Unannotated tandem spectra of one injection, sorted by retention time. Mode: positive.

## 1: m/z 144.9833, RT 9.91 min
{100.1128: 0.12; 103.9558: 0.23; 107.9028: 0.10; 121.9663: 1.00; 122.0810: 0.03; 122.9680: 0.12; 131.9648: 0.25; 144.9806: 0.76}

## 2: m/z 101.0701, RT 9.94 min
{80.7178: 0.23; 101.0688: 1.00}

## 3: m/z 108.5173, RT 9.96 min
{76.9303: 0.11; 86.0099: 0.11; 87.0020: 0.13; 88.0000: 0.17; 88.9326: 0.12; 89.9478: 0.11; 90.9448: 0.19; 91.0295: 0.14; 95.9980: 0.17; 97.0076: 0.10; 97.0219: 0.14; 98.0132: 1.00; 99.0097: 0.13; 99.9615: 0.13; 100.0072: 0.18; 100.0331: 0.15; 104.0188: 0.10; 106.0138: 0.16}

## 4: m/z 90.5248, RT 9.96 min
{78.9998: 0.07; 79.0164: 0.37; 79.1005: 0.03; 87.9697: 0.07; 88.0227: 1.00; 88.9438: 0.02; 88.9991: 0.07; 89.0226: 0.05}

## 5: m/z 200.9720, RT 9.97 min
{114.9506: 0.33; 116.9714: 0.32; 117.9820: 0.34; 119.9571: 0.35; 132.9637: 0.32; 133.9722: 0.52; 135.9746: 0.40; 139.9745: 0.30; 141.9429: 0.34; 143.9529: 0.36; 154.9538: 0.28; 156.9780: 0.31; 157.9776: 0.34; 158.9711: 0.29; 159.9448: 0.43; 159.9690: 0.34; 160.9798: 0.31; 161.9715: 0.53; 171.9742: 0.38; 177.9571: 0.38; 178.9578: 0.35; 179.9784: 0.39; 180.0205: 0.35; 184.9878: 0.30; 186.9760: 0.30; 191.0482: 0.34; 197.9963: 0.34; 200.9716: 1.00}

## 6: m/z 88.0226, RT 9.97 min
{74.9398: 0.32; 79.0228: 0.44; 88.0226: 1.00}

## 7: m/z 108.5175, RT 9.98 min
{86.0051: 0.46; 87.0045: 1.00; 88.0014: 0.22; 88.0210: 0.48; 89.9516: 0.20; 90.9483: 0.41; 95.0126: 0.24; 96.0104: 0.35; 96.9886: 0.28; 97.0080: 0.45; 97.0300: 0.27; 98.0120: 0.98; 98.9972: 0.21; 100.0307: 0.25; 101.0111: 0.47; 102.0353: 0.22; 105.0135: 0.32; 106.0140: 0.50}

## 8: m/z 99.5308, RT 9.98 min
{76.9337: 0.31; 78.9980: 0.27; 79.0210: 0.36; 88.0038: 0.45; 88.0226: 0.95; 91.0068: 0.21; 92.9208: 0.36; 96.0067: 0.31; 97.0102: 0.64; 97.0315: 1.00; 98.0055: 0.24; 98.0232: 0.47}

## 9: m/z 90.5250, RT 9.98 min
{75.7474: 0.08; 79.0162: 0.46; 82.0173: 0.10; 88.0218: 1.00; 88.1348: 0.06; 88.1505: 0.06; 88.2175: 0.04; 88.4047: 0.05; 88.5229: 0.11; 88.6684: 0.03; 88.7920: 0.03}

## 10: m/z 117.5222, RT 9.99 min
{89.9309: 1.00; 98.9623: 1.00; 99.9500: 1.00; 100.0271: 0.89; 113.8958: 0.92; 115.9645: 0.89}

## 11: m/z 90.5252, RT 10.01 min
{79.0211: 0.19; 79.9622: 0.06; 87.0035: 0.30; 87.0715: 0.06; 87.1049: 0.11; 87.9306: 0.19; 88.0232: 1.00; 88.0835: 0.06}

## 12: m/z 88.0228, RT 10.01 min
{79.0131: 0.53; 86.0044: 0.47; 88.0226: 1.00}

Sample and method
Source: Homo sapiens
MS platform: maXis
Sample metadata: material: skin swab, Foot; time: week 3.5; method: C18 positive ESI, maXis Q-TOF; treatment: no beauty products; clinical group: healthy
Dataset: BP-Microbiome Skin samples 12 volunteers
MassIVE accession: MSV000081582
